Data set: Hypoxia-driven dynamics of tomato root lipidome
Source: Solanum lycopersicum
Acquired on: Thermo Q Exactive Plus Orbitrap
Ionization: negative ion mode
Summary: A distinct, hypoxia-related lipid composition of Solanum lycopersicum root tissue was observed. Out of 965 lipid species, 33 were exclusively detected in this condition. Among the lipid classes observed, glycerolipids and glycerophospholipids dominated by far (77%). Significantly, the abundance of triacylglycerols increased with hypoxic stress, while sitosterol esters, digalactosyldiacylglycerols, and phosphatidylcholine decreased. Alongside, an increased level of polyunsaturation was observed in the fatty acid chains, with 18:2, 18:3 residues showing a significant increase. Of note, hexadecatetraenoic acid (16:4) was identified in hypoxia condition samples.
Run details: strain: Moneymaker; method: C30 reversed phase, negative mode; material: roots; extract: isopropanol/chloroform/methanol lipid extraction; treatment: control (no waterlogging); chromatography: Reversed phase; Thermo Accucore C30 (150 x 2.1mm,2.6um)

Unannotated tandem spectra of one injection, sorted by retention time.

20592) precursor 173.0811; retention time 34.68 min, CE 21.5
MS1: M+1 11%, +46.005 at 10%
54.0435 <20>
59.0124 <67>
72.9917 <21>
76.9574 <45>
78.9530 <68>
111.0803 <548>
112.9838 <106>
127.1115 <29>
129.0545 <57>
129.0908 <49>
129.8781 <27>
156.8935 <43>
173.0811 <1000>

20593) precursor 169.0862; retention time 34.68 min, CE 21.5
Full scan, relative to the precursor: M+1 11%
55.0174 <26>
59.0356 <23>
71.0486 <98>
83.0487 <54>
97.0644 <65>
123.0801 <53>
125.0598 <83>
125.0959 <1000>
169.0861 <436>

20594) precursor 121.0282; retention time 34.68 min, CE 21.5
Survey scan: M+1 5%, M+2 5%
51.6589 <19>
52.9941 <21>
55.4967 <21>
56.3076 <18>
58.8866 <18>
62.7883 <20>
64.8075 <20>
70.2776 <93>
70.2820 <73>
82.7870 <22>
85.7574 <21>
87.8158 <25>
94.0283 <55>
121.0283 <1000>

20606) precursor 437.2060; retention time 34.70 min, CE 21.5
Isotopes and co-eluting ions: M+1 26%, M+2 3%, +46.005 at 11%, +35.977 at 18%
68.9943 <97>
112.9843 <1000>

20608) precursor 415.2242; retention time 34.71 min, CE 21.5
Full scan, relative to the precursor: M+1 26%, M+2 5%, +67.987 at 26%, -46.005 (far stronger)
112.9843 <1000>
114.0193 <516>
193.0667 <699>
383.7220 <703>

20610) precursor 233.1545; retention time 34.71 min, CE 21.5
97.0648 <21>
112.9844 <97>
138.9988 <346>
157.8844 <99>
158.8831 <33>
158.8923 <71>
159.0653 <39>
159.8923 <95>
188.9412 <71>
200.8658 <37>
200.9394 <367>
201.8642 <34>
201.9402 <318>
233.1521 <1000>

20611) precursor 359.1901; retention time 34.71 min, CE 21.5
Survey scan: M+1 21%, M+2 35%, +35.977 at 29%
112.9840 <451>
189.1342 <189>
233.1658 <1000>
274.1237 <209>
295.1824 <624>
359.1873 <224>

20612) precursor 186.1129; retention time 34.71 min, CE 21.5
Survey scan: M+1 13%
60.0616 <15>
109.0336 <14>
112.9840 <37>
125.0959 <674>
142.1228 <16>
142.8971 <129>
156.9353 <14>
158.8921 <218>
166.9849 <14>
186.1128 <1000>

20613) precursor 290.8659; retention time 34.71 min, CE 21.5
68.8787 <390>
164.8883 <122>
258.8758 <1000>
258.9039 <25>
290.8660 <42>

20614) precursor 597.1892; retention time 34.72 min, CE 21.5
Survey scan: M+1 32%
64.9795 <24>
69.0726 <490>
100.9323 <201>
112.9841 <198>
115.9194 <431>
137.0010 <22>
145.1558 <22>
158.9746 <1000>
295.7712 <27>
331.7428 <21>
355.8766 <21>

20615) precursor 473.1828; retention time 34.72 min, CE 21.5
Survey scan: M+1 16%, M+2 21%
68.9943 <115>
112.9843 <1000>
183.9397 <28>
274.0308 <28>
293.7983 <29>
296.1709 <29>
377.8300 <30>
390.2999 <35>

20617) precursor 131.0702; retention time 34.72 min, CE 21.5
85.0644 <400>
87.0438 <1000>
113.9249 <201>
131.0701 <803>

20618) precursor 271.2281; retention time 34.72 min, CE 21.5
59.0123 <32>
68.9942 <45>
97.0172 <17>
112.9843 <807>
172.1649 <18>
209.2138 <17>
217.9776 <19>
225.2224 <32>
271.2279 <1000>

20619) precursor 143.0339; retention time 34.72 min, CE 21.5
61.9867 <294>
71.0741 <580>
71.0798 <818>
71.0831 <621>
75.0075 <415>
99.0434 <1000>
100.0754 <342>

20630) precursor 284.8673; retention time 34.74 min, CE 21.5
67.8943 <21>
112.9839 <117>
136.0734 <27>
158.8896 <75>
178.8028 <24>
252.8770 <1000>

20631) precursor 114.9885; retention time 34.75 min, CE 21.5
59.0487 <42>
68.9943 <1000>
70.0773 <314>
71.0122 <91>
71.0487 <50>
97.9298 <57>
98.0231 <38>
99.9244 <225>
114.9884 <76>

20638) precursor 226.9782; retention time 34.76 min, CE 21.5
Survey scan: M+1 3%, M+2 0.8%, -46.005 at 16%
68.9942 <75>
112.9843 <1000>

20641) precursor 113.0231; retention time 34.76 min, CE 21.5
68.9943 <1000>

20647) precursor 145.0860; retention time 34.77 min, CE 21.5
83.0488 <358>
99.0802 <242>
99.9243 <48>
100.9323 <331>
101.0594 <367>
101.9326 <55>
115.9194 <1000>
116.9195 <90>
116.9273 <37>
127.0394 <40>
145.0857 <385>

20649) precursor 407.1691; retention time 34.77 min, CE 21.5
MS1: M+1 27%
68.9942 <61>
112.9843 <1000>
195.0979 <31>
218.7942 <33>
263.3226 <37>

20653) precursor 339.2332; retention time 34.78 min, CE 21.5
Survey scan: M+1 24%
163.1115 <36>
339.2330 <1000>

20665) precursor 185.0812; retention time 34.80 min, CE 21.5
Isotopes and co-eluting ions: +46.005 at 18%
63.0292 <34>
74.9044 <38>
94.9912 <34>
97.0646 <57>
123.0800 <90>
125.0957 <255>
140.8988 <709>
141.0908 <636>
156.8939 <1000>
185.0812 <479>

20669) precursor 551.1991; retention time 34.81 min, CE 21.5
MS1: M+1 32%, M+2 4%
68.9943 <105>
112.9843 <1000>

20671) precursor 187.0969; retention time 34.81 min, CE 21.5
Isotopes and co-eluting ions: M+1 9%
59.0123 <28>
70.0453 <51>
70.0497 <36>
99.9242 <39>
115.9194 <27>
116.9271 <17>
125.0959 <519>
126.0993 <24>
142.8971 <112>
143.0704 <22>
143.8978 <122>
158.8923 <162>
159.8929 <183>
187.0969 <1000>

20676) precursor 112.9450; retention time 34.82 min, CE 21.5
59.0487 <24>
68.9943 <1000>

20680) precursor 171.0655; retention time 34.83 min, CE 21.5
68.9943 <89>
74.9604 <286>
76.9560 <526>
81.9990 <46>
102.9554 <145>
109.0646 <107>
111.0805 <103>
112.9843 <1000>
125.9793 <57>
127.0752 <792>
127.1115 <123>
171.0653 <391>

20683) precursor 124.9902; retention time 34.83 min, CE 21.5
71.0740 <154>
71.0797 <206>
71.0831 <172>
81.0329 <72>
96.9586 <1000>
124.9901 <840>

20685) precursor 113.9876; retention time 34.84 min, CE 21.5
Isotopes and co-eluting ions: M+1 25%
57.0330 <29>
59.0487 <61>
68.9943 <1000>
69.9976 <867>
113.9876 <195>

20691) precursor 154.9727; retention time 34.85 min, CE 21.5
58.9900 <119>
60.9856 <288>
68.9943 <185>
101.0370 <20>
111.0439 <26>
111.0801 <33>
112.9843 <1000>
154.9728 <35>

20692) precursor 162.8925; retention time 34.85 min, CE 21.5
94.9877 <9>
96.8623 <10>
118.9914 <25>
119.0127 <11>
119.0489 <59>
162.8925 <1000>
